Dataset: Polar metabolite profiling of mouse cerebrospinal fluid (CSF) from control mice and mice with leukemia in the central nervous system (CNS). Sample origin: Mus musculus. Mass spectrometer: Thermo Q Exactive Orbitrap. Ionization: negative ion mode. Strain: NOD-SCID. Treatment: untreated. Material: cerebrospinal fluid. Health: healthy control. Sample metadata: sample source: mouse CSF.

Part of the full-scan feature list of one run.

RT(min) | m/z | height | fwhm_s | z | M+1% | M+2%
8.28 | 516.038 | 8.7e5 | 11 | - | - | -
8.28 | 379.069 | 7.5e5 | 4 | - | - | -
8.28 | 181.062 | 7.2e5 | 13 | - | - | -
8.28 | 231.032 | 7.0e5 | 12 | - | - | -
8.28 | 132.030 | 7.0e5 | 49 | - | - | -
8.28 | 148.062 | 6.7e5 | 14 | - | - | -
8.28 | 130.051 | 6.4e5 | 19 | - | - | -
8.28 | 191.056 | 6.1e5 | 8 | - | - | -
8.28 | 447.993 | 6.0e5 | 17 | - | - | -
8.28 | 458.087 | 5.8e5 | 3 | - | - | -
8.28 | 354.057 | 5.2e5 | 16 | - | - | -
8.28 | 185.987 | 4.4e5 | 6 | - | - | -
8.30 | 86.025 | 4.4e6 | 24 | - | - | -
8.30 | 204.051 | 3.6e6 | 32 | - | - | -
8.30 | 394.081 | 3.2e6 | 11 | 1 | 25 | -
8.30 | 126.020 | 2.5e6 | 38 | - | - | -
8.30 | 223.065 | 1.4e6 | 11 | - | - | -
8.30 | 232.046 | 1.2e6 | 10 | - | - | -
8.30 | 387.057 | 8.4e5 | 30 | - | - | -
8.30 | 139.051 | 7.4e5 | 11 | - | - | -
8.30 | 166.015 | 5.2e5 | 10 | - | - | -
8.30 | 173.046 | 5.1e5 | 6 | - | - | -
8.30 | 243.051 | 4.5e5 | 8 | - | - | -
8.33 | 155.018 | 2.4e6 | 36 | - | - | -
8.33 | 249.062 | 1.3e6 | 13 | - | - | -
8.33 | 142.051 | 8.3e5 | 24 | - | - | -
8.33 | 89.007 | 6.7e5 | 24 | - | - | -
8.33 | 102.028 | 6.4e5 | 14 | - | - | -
8.33 | 125.036 | 5.9e5 | 27 | - | - | -
8.33 | 386.095 | 5.6e5 | 10 | - | - | -
8.33 | 320.063 | 5.1e5 | 12 | - | - | -
8.33 | 365.013 | 4.7e5 | 6 | - | - | -
8.35 | 181.072 | 5.3e6 | 13 | - | - | -
8.35 | 366.087 | 2.3e6 | 12 | - | - | -
8.35 | 123.056 | 2.0e6 | 73 | - | - | -
8.35 | 269.962 | 7.5e5 | 7 | - | - | -
8.35 | 325.095 | 5.9e5 | 8 | - | - | -
8.35 | 138.002 | 5.8e5 | 10 | - | - | -
8.35 | 287.052 | 4.8e5 | 11 | - | - | -
8.38 | 174.013 | 1.4e6 | 27 | - | - | -
8.38 | 248.046 | 1.3e6 | 9 | - | - | -
8.38 | 273.062 | 1.2e6 | 14 | - | - | -
8.38 | 112.040 | 6.2e5 | 22 | - | - | -
8.38 | 122.025 | 5.5e5 | 27 | - | - | -
8.38 | 107.999 | 5.1e5 | 11 | - | - | -
8.40 | 249.042 | 4.6e6 | 11 | 1 | 12 | -
8.40 | 364.992 | 3.3e6 | 5 | - | - | -
8.40 | 350.975 | 2.4e6 | 4 | - | - | -
8.40 | 276.988 | 1.4e6 | 5 | - | - | -
8.40 | 426.938 | 1.3e6 | 5 | - | - | -
8.40 | 558.998 | 1.2e6 | 4 | - | - | -
8.40 | 321.985 | 9.1e5 | 5 | - | - | -
8.40 | 260.993 | 8.8e5 | 5 | - | - | -
8.40 | 371.019 | 4.6e5 | 11 | - | - | -
8.41 | 219.051 | 3.6e6 | 11 | - | - | -
8.41 | 373.070 | 3.6e6 | 8 | - | - | -
8.41 | 109.041 | 3.5e6 | 14 | - | - | -
8.41 | 345.075 | 3.1e6 | 9 | - | - | -
8.41 | 162.969 | 1.5e6 | 8 | - | - | -
8.41 | 121.041 | 1.4e6 | 22 | - | - | -
8.41 | 323.043 | 1.4e6 | 13 | - | - | -
8.41 | 217.048 | 1.2e6 | 10 | - | - | -
8.41 | 184.025 | 1.2e6 | 13 | - | - | -
8.41 | 282.976 | 7.3e5 | 9 | - | - | -
8.41 | 261.073 | 7.2e5 | 14 | - | - | -
8.41 | 344.079 | 7.1e5 | 6 | - | - | -
8.41 | 271.960 | 6.9e5 | 12 | - | - | -
8.41 | 224.763 | 6.2e5 | 7 | - | - | -
8.41 | 239.020 | 5.2e5 | 8 | - | - | -
8.41 | 491.106 | 5.0e5 | 5 | - | - | -
8.41 | 267.015 | 4.9e5 | 10 | - | - | -
8.41 | 241.036 | 4.5e5 | 5 | - | - | -
8.41 | 276.073 | 4.4e5 | 10 | - | - | -
8.43 | 401.037 | 5.3e5 | 10 | - | - | -
8.43 | 80.917 | 2.3e6 | 14 | - | - | -
8.43 | 78.919 | 2.2e6 | 13 | - | - | -
8.43 | 157.062 | 1.8e6 | 10 | - | - | -
8.43 | 213.982 | 1.6e6 | 48 | - | - | -
8.43 | 403.111 | 1.5e6 | 7 | - | - | -
8.43 | 244.949 | 1.3e6 | 11 | - | - | -
8.43 | 374.074 | 8.9e5 | 10 | - | - | -
8.43 | 280.978 | 8.9e5 | 5 | - | - | -
8.43 | 140.919 | 7.4e5 | 8 | - | - | -
8.43 | 146.018 | 6.6e5 | 8 | - | - | -
8.43 | 383.047 | 6.5e5 | 5 | - | - | -
8.43 | 403.052 | 6.3e5 | 8 | - | - | -
8.43 | 375.085 | 6.0e5 | 8 | - | - | -
8.43 | 297.047 | 5.7e5 | 11 | - | - | -
8.43 | 387.068 | 5.4e5 | 6 | - | - | -
8.43 | 357.047 | 5.3e5 | 19 | - | - | -
8.43 | 184.062 | 4.9e5 | 11 | - | - | -
8.43 | 376.090 | 4.7e5 | 5 | - | - | -
8.46 | 245.044 | 1.3e6 | 5 | - | - | -
8.46 | 226.013 | 9.1e5 | 7 | - | - | -
8.46 | 366.971 | 5.3e5 | 10 | - | - | -
8.46 | 404.115 | 4.7e5 | 5 | - | - | -
8.48 | 307.034 | 5.5e5 | 11 | - | - | -
8.49 | 163.031 | 4.1e6 | 19 | - | - | -
8.49 | 291.084 | 3.6e6 | 19 | - | - | -
8.49 | 167.021 | 2.8e6 | 13 | - | - | -
8.49 | 211.001 | 2.2e6 | 11 | - | - | -
8.49 | 103.000 | 1.5e6 | 8 | - | - | -
8.49 | 339.064 | 1.2e6 | 25 | - | - | -
8.49 | 222.765 | 1.0e6 | 4 | - | - | -
8.49 | 546.958 | 1.0e6 | 14 | - | - | -
8.49 | 275.013 | 9.7e5 | 4 | - | - | -
8.49 | 250.057 | 9.3e5 | 11 | - | - | -
8.49 | 367.089 | 9.3e5 | 8 | - | - | -
8.49 | 276.988 | 9.0e5 | 3 | - | - | -
8.49 | 331.054 | 8.3e5 | 8 | - | - | -
8.49 | 419.064 | 5.8e5 | 5 | - | - | -
8.49 | 229.959 | 5.2e5 | 5 | - | - | -
8.49 | 321.985 | 4.9e5 | 3 | - | - | -
8.49 | 381.048 | 4.9e5 | 3 | - | - | -
8.51 | 418.996 | 1.5e6 | 22 | - | - | -
8.51 | 166.033 | 1.0e6 | 6 | - | - | -
8.51 | 516.038 | 9.1e5 | 10 | - | - | -
8.51 | 315.036 | 7.6e5 | 14 | - | - | -
8.51 | 365.013 | 7.3e5 | 6 | - | - | -
8.51 | 275.054 | 6.1e5 | 6 | - | - | -
8.51 | 322.078 | 5.0e5 | 11 | - | - | -
8.51 | 364.042 | 4.8e5 | 5 | - | - | -
8.51 | 355.069 | 4.4e5 | 5 | - | - | -
8.54 | 349.040 | 4.0e6 | 16 | - | - | -
8.54 | 515.035 | 3.8e6 | 13 | - | - | -
8.54 | 167.045 | 3.7e6 | 11 | - | - | -
8.54 | 229.976 | 3.1e6 | 56 | - | - | -
8.54 | 105.008 | 2.2e6 | 17 | - | - | -
8.54 | 506.981 | 2.0e6 | 11 | - | - | -
8.54 | 246.062 | 2.0e6 | 8 | - | - | -
8.54 | 330.076 | 2.0e6 | 7 | 1 | 32 | -
8.54 | 351.056 | 1.5e6 | 6 | - | - | -
8.54 | 325.024 | 1.3e6 | 6 | - | - | -
8.54 | 367.100 | 1.3e6 | 7 | - | - | -
8.54 | 391.001 | 1.2e6 | 10 | - | - | -
8.54 | 282.061 | 1.2e6 | 6 | - | - | -
8.54 | 371.029 | 1.1e6 | 14 | - | - | -
8.54 | 340.078 | 8.1e5 | 6 | - | - | -
8.54 | 292.087 | 7.6e5 | 5 | - | - | -
8.54 | 331.088 | 7.3e5 | 5 | - | - | -
8.54 | 91.700 | 7.0e5 | 8 | - | - | -
8.56 | 353.019 | 1.9e6 | 8 | - | - | -
8.56 | 517.051 | 8.7e5 | 11 | 1 | 15 | -
8.57 | 338.062 | 5.7e6 | 22 | - | - | -
8.57 | 135.023 | 5.4e6 | 17 | - | - | -
8.57 | 431.050 | 3.9e6 | 6 | 1 | 9 | -
8.57 | 316.991 | 3.6e6 | 10 | 1 | 4 | -
8.57 | 185.009 | 2.2e6 | 24 | - | - | -
8.57 | 329.062 | 2.2e6 | 11 | - | - | -
8.57 | 212.057 | 1.8e6 | 14 | - | - | -
8.57 | 301.078 | 1.1e6 | 6 | - | - | -
8.57 | 315.020 | 1.1e6 | 6 | - | - | -
8.57 | 293.069 | 8.3e5 | 16 | - | - | -
8.57 | 350.043 | 8.2e5 | 8 | - | - | -
8.57 | 433.100 | 7.4e5 | 8 | - | - | -
8.57 | 489.041 | 7.3e5 | 5 | - | - | -
8.57 | 351.015 | 7.2e5 | 6 | - | - | -
8.57 | 407.084 | 6.6e5 | 8 | - | - | -
8.57 | 247.027 | 6.1e5 | 5 | - | - | -
8.57 | 273.072 | 6.0e5 | 5 | - | - | -
8.57 | 310.086 | 5.5e5 | 3 | - | - | -
8.59 | 163.080 | 2.9e6 | 13 | - | - | -
8.59 | 135.020 | 2.8e6 | 11 | - | - | -
8.59 | 488.043 | 2.3e6 | 10 | - | - | -
8.59 | 394.009 | 2.2e6 | 6 | - | - | -
8.59 | 351.003 | 1.7e6 | 9 | - | - | -
8.59 | 216.954 | 1.6e6 | 14 | - | - | -
8.59 | 338.078 | 1.6e6 | 10 | - | - | -
8.59 | 396.972 | 1.2e6 | 3 | - | - | -
8.59 | 264.061 | 9.5e5 | 5 | - | - | -
8.59 | 255.028 | 8.9e5 | 11 | - | - | -
8.59 | 343.089 | 8.1e5 | 8 | - | - | -
8.59 | 276.988 | 8.1e5 | 5 | - | - | -
8.59 | 232.046 | 8.0e5 | 5 | - | - | -
8.59 | 310.057 | 6.7e5 | 3 | - | - | -
8.59 | 374.073 | 6.3e5 | 3 | - | - | -
8.59 | 398.095 | 6.2e5 | 5 | - | - | -
8.59 | 326.073 | 6.0e5 | 5 | - | - | -
8.59 | 374.113 | 5.6e5 | 13 | - | - | -
8.61 | 315.093 | 1.3e6 | 7 | - | - | -
8.61 | 226.018 | 5.8e5 | 6 | - | - | -
8.62 | 263.058 | 4.9e6 | 25 | - | - | -
8.62 | 321.046 | 4.9e6 | 18 | - | - | -
8.62 | 155.012 | 4.5e6 | 17 | - | - | -
8.62 | 163.034 | 3.3e6 | 6 | - | - | -
8.62 | 355.052 | 3.1e6 | 19 | - | - | -
8.62 | 343.015 | 1.9e6 | 10 | - | - | -
8.62 | 343.034 | 1.8e6 | 12 | - | - | -
8.62 | 157.009 | 1.7e6 | 6 | - | - | -
8.62 | 279.069 | 1.5e6 | 14 | - | - | -
8.62 | 314.026 | 1.4e6 | 7 | - | - | -
8.62 | 342.021 | 1.4e6 | 15 | - | - | -
8.62 | 262.062 | 1.2e6 | 5 | - | - | -
8.62 | 489.057 | 1.2e6 | 11 | - | - | -
8.62 | 279.073 | 8.3e5 | 10 | - | - | -
8.62 | 329.052 | 7.6e5 | 14 | - | - | -
8.62 | 261.073 | 6.6e5 | 6 | - | - | -
8.62 | 333.083 | 6.6e5 | 8 | - | - | -
8.62 | 493.101 | 6.5e5 | 5 | - | - | -
8.62 | 325.067 | 6.4e5 | 8 | - | - | -
8.62 | 371.009 | 6.2e5 | 5 | - | - | -
8.62 | 233.030 | 5.7e5 | 5 | - | - | -
8.62 | 411.079 | 5.7e5 | 5 | - | - | -
8.62 | 318.083 | 5.6e5 | 5 | - | - | -
8.62 | 345.067 | 5.4e5 | 6 | - | - | -
8.62 | 346.078 | 5.2e5 | 6 | - | - | -
8.62 | 507.985 | 5.1e5 | 10 | - | - | -
8.62 | 483.045 | 4.8e5 | 5 | - | - | -
8.62 | 288.073 | 4.8e5 | 5 | - | - | -
8.64 | 354.068 | 1.0e6 | 6 | - | - | -
8.64 | 475.076 | 6.7e5 | 8 | - | - | -
8.64 | 531.066 | 5.8e5 | 13 | - | - | -
8.65 | 134.989 | 3.6e6 | 11 | - | - | -
8.65 | 307.067 | 2.3e6 | 27 | - | - | -
8.65 | 84.009 | 1.6e6 | 29 | - | - | -
8.65 | 303.036 | 1.6e6 | 5 | - | - | -
8.65 | 162.970 | 1.5e6 | 8 | - | - | -
8.65 | 343.052 | 1.5e6 | 10 | - | - | -
8.65 | 334.058 | 1.5e6 | 9 | - | - | -
8.65 | 503.071 | 1.4e6 | 5 | - | - | -
8.65 | 245.039 | 8.0e5 | 5 | - | - | -
8.65 | 260.923 | 7.9e5 | 5 | - | - | -
8.65 | 365.073 | 7.8e5 | 5 | - | - | -
8.65 | 302.052 | 7.5e5 | 8 | - | - | -
8.65 | 322.049 | 7.0e5 | 13 | - | - | -
8.65 | 439.110 | 6.7e5 | 5 | - | - | -
8.65 | 229.036 | 6.7e5 | 5 | - | - | -
8.65 | 377.036 | 6.5e5 | 5 | - | - | -
8.65 | 356.055 | 6.0e5 | 6 | - | - | -
8.65 | 259.057 | 6.0e5 | 4 | - | - | -
8.65 | 514.051 | 6.0e5 | 5 | - | - | -
8.65 | 335.016 | 5.6e5 | 5 | - | - | -
8.65 | 337.019 | 5.6e5 | 3 | - | - | -
8.65 | 403.089 | 5.2e5 | 5 | - | - | -
8.65 | 357.047 | 4.9e5 | 5 | - | - | -
8.67 | 160.025 | 2.9e6 | 22 | - | - | -
8.67 | 155.018 | 2.1e6 | 8 | - | - | -
8.67 | 262.056 | 2.0e6 | 8 | - | - | -
8.67 | 325.059 | 1.7e6 | 10 | - | - | -
8.67 | 467.085 | 1.6e6 | 6 | 1 | 8 | -
8.67 | 347.062 | 1.3e6 | 13 | - | - | -
8.67 | 259.046 | 1.2e6 | 8 | - | - | -
8.67 | 205.036 | 1.0e6 | 10 | - | - | -
8.67 | 241.036 | 9.5e5 | 5 | - | - | -
8.67 | 441.035 | 9.3e5 | 5 | - | - | -
8.67 | 286.057 | 9.0e5 | 6 | - | - | -
8.67 | 497.024 | 8.9e5 | 10 | - | - | -
8.67 | 425.075 | 7.3e5 | 8 | - | - | -
8.67 | 317.071 | 6.9e5 | 6 | - | - | -
8.67 | 376.050 | 6.6e5 | 11 | - | - | -
8.67 | 275.054 | 5.8e5 | 10 | - | - | -
8.67 | 304.038 | 5.7e5 | 5 | - | - | -
8.67 | 504.074 | 5.1e5 | 3 | - | - | -
8.69 | 324.066 | 1.5e6 | 13 | - | - | -
8.70 | 144.967 | 4.4e6 | 6 | - | - | -
8.70 | 316.068 | 4.2e6 | 11 | - | - | -
8.70 | 311.062 | 3.4e6 | 7 | 1 | 24 | -
8.70 | 409.080 | 3.2e6 | 7 | - | - | -
8.70 | 282.055 | 3.2e6 | 12 | - | - | -
8.70 | 191.039 | 2.7e6 | 14 | - | - | -
8.70 | 362.054 | 2.3e6 | 6 | - | - | -
8.70 | 331.067 | 1.2e6 | 13 | - | - | -
8.70 | 206.031 | 1.2e6 | 8 | - | - | -
8.70 | 359.063 | 8.9e5 | 14 | - | - | -
8.70 | 387.057 | 8.2e5 | 11 | - | - | -
8.70 | 349.059 | 7.5e5 | 5 | - | - | -
8.70 | 319.031 | 6.5e5 | 3 | - | - | -
8.70 | 353.090 | 6.4e5 | 5 | - | - | -
8.70 | 391.069 | 6.3e5 | 10 | - | - | -
8.70 | 494.084 | 6.1e5 | 5 | - | - | -
8.70 | 481.101 | 6.1e5 | 10 | - | - | -
8.70 | 326.064 | 5.9e5 | 5 | - | - | -
8.72 | 224.941 | 5.5e6 | 8 | - | - | -
8.72 | 351.075 | 4.7e6 | 8 | 1 | 5 | -
8.72 | 249.042 | 3.7e6 | 4 | - | - | -
8.72 | 335.073 | 3.5e6 | 3 | - | - | -
8.72 | 277.037 | 3.4e6 | 4 | - | - | -
8.72 | 264.073 | 2.8e6 | 3 | - | - | -
8.72 | 319.068 | 2.1e6 | 24 | - | - | -
8.72 | 469.030 | 2.0e6 | 6 | - | - | -
8.72 | 375.999 | 1.9e6 | 6 | 1 | 7 | -
8.72 | 371.020 | 1.9e6 | 5 | - | - | -
8.72 | 253.057 | 1.5e6 | 4 | - | - | -
8.72 | 288.041 | 1.5e6 | 8 | - | - | -
8.72 | 465.070 | 1.4e6 | 10 | - | - | -
8.72 | 276.988 | 1.4e6 | 5 | - | - | -
8.72 | 113.024 | 1.3e6 | 13 | - | - | -
8.72 | 263.088 | 1.3e6 | 5 | - | - | -
8.72 | 540.986 | 1.0e6 | 5 | - | - | -
8.72 | 426.938 | 9.8e5 | 5 | - | - | -
8.72 | 249.062 | 9.8e5 | 10 | - | - | -
8.72 | 275.013 | 9.4e5 | 5 | - | - | -
8.72 | 244.046 | 8.3e5 | 5 | - | - | -
8.72 | 339.057 | 8.3e5 | 6 | - | - | -
8.72 | 350.054 | 7.9e5 | 5 | - | - | -
8.72 | 229.036 | 7.6e5 | 8 | - | - | -
8.72 | 226.018 | 7.2e5 | 8 | - | - | -
8.72 | 423.024 | 6.7e5 | 8 | - | - | -
8.72 | 491.086 | 5.9e5 | 5 | - | - | -
8.72 | 331.028 | 5.8e5 | 5 | - | - | -
8.74 | 471.100 | 7.0e5 | 6 | - | - | -
8.75 | 406.068 | 4.5e6 | 7 | - | - | -
8.75 | 145.001 | 3.8e6 | 6 | - | - | -
8.75 | 378.073 | 3.3e6 | 7 | - | - | -
8.75 | 381.068 | 2.0e6 | 5 | - | - | -
8.75 | 316.036 | 1.8e6 | 6 | - | - | -
8.75 | 389.054 | 1.6e6 | 6 | - | - | -
8.75 | 495.080 | 1.3e6 | 11 | - | - | -
8.75 | 390.049 | 1.1e6 | 10 | - | - | -
8.75 | 289.029 | 9.6e5 | 5 | - | - | -
8.75 | 334.068 | 8.7e5 | 5 | - | - | -
8.75 | 447.059 | 8.3e5 | 5 | - | - | -
8.75 | 422.099 | 7.8e5 | 5 | - | - | -
8.75 | 363.057 | 7.7e5 | 8 | - | - | -
8.75 | 497.096 | 7.5e5 | 6 | - | - | -
8.75 | 283.056 | 7.1e5 | 8 | - | - | -
8.75 | 509.095 | 5.7e5 | 3 | - | - | -
8.75 | 394.082 | 5.7e5 | 5 | - | - | -
8.78 | 236.049 | 5.2e6 | 12 | - | - | -
8.78 | 479.085 | 2.3e6 | 6 | - | - | -
8.78 | 185.013 | 1.0e6 | 8 | - | - | -
8.78 | 118.015 | 9.9e5 | 14 | - | - | -
8.78 | 523.075 | 8.6e5 | 5 | - | - | -
8.78 | 222.992 | 8.5e5 | 6 | - | - | -
8.78 | 392.065 | 8.1e5 | 8 | - | - | -
8.78 | 245.039 | 8.0e5 | 8 | - | - | -
8.78 | 349.023 | 7.7e5 | 5 | - | - | -
8.78 | 275.054 | 7.6e5 | 5 | - | - | -
8.78 | 290.041 | 7.6e5 | 8 | - | - | -
8.78 | 358.039 | 7.6e5 | 3 | - | - | -
8.78 | 507.081 | 7.5e5 | 5 | - | - | -
8.78 | 299.022 | 7.4e5 | 6 | - | - | -
8.78 | 305.016 | 7.0e5 | 10 | - | - | -
8.78 | 434.076 | 6.9e5 | 6 | - | - | -
8.78 | 463.091 | 6.8e5 | 5 | - | - | -
8.78 | 393.049 | 6.7e5 | 5 | - | - | -
8.78 | 521.096 | 6.4e5 | 5 | - | - | -
8.78 | 410.083 | 6.1e5 | 5 | - | - | -
8.78 | 238.048 | 6.1e5 | 3 | - | - | -
8.78 | 485.038 | 5.6e5 | 3 | - | - | -
8.78 | 352.054 | 5.4e5 | 5 | - | - | -
8.78 | 388.058 | 5.1e5 | 5 | - | - | -
8.78 | 330.060 | 5.0e5 | 5 | - | - | -
8.80 | 132.868 | 2.9e6 | 21 | - | - | -
8.80 | 148.022 | 2.5e6 | 13 | - | - | -
8.80 | 144.006 | 1.8e6 | 14 | - | - | -
8.80 | 183.991 | 1.5e6 | 11 | - | - | -
8.80 | 216.993 | 1.4e6 | 10 | - | - | -
8.80 | 428.076 | 8.0e5 | 5 | - | - | -
8.80 | 419.064 | 7.5e5 | 6 | - | - | -
8.80 | 491.086 | 7.1e5 | 6 | - | - | -
8.80 | 237.051 | 6.8e5 | 10 | - | - | -
8.83 | 116.007 | 4.4e6 | 16 | - | - | -
8.83 | 427.074 | 3.4e6 | 11 | - | - | -
8.83 | 345.027 | 3.1e6 | 11 | 1 | 19 | -
8.83 | 500.126 | 2.8e6 | 8 | - | - | -
8.83 | 333.064 | 2.6e6 | 10 | - | - | -
8.83 | 434.063 | 2.5e6 | 10 | - | - | -
8.83 | 154.993 | 2.4e6 | 30 | - | - | -
8.83 | 134.865 | 1.8e6 | 11 | - | - | -
8.83 | 293.041 | 1.4e6 | 11 | - | - | -
8.83 | 436.063 | 1.4e6 | 8 | - | - | -
8.83 | 145.254 | 1.3e6 | 8 | - | - | -
8.83 | 344.031 | 9.3e5 | 10 | - | - | -
8.83 | 369.047 | 9.1e5 | 8 | - | - | -
8.83 | 422.004 | 9.1e5 | 10 | - | - | -
8.83 | 493.065 | 7.4e5 | 8 | - | - | -
8.83 | 420.059 | 7.2e5 | 8 | - | - | -
8.83 | 332.031 | 7.1e5 | 10 | - | - | -
8.83 | 86.001 | 6.5e5 | 6 | - | - | -
8.83 | 365.994 | 6.1e5 | 5 | - | - | -
8.83 | 381.049 | 5.9e5 | 5 | - | - | -
8.83 | 406.044 | 5.7e5 | 5 | - | - | -
8.83 | 261.025 | 5.0e5 | 3 | - | - | -
8.85 | 360.026 | 5.6e5 | 11 | - | - | -
8.85 | 332.068 | 5.6e5 | 6 | - | - | -
8.86 | 118.051 | 4.0e6 | 17 | - | - | -
8.86 | 135.036 | 3.7e6 | 21 | - | - | -
8.86 | 145.027 | 2.9e6 | 8 | - | - | -
8.86 | 154.062 | 2.7e6 | 14 | - | - | -
8.86 | 305.033 | 2.0e6 | 9 | - | - | -
8.86 | 333.028 | 2.0e6 | 8 | - | - | -
8.86 | 515.089 | 1.6e6 | 9 | - | - | -
8.86 | 485.079 | 1.3e6 | 10 | - | - | -
8.86 | 352.042 | 1.2e6 | 10 | - | - | -
8.86 | 423.078 | 1.2e6 | 12 | - | - | -
8.86 | 219.051 | 9.2e5 | 19 | - | - | -
8.86 | 91.700 | 8.7e5 | 16 | - | - | -
8.86 | 351.057 | 7.5e5 | 3 | - | - | -
8.86 | 290.088 | 6.2e5 | 5 | - | - | -
8.86 | 393.080 | 5.5e5 | 8 | - | - | -
8.86 | 378.049 | 5.0e5 | 14 | - | - | -
8.86 | 275.053 | 4.9e5 | 5 | - | - | -
8.86 | 420.085 | 4.9e5 | 3 | - | - | -
8.86 | 332.043 | 4.9e5 | 5 | - | - | -
8.86 | 437.060 | 4.4e5 | 3 | - | - | -
8.88 | 355.052 | 1.9e6 | 6 | 1 | 23 | -
8.88 | 214.997 | 4.7e6 | 14 | - | - | -
8.88 | 220.046 | 3.8e6 | 10 | - | - | -
8.88 | 196.025 | 2.8e6 | 11 | - | - | -
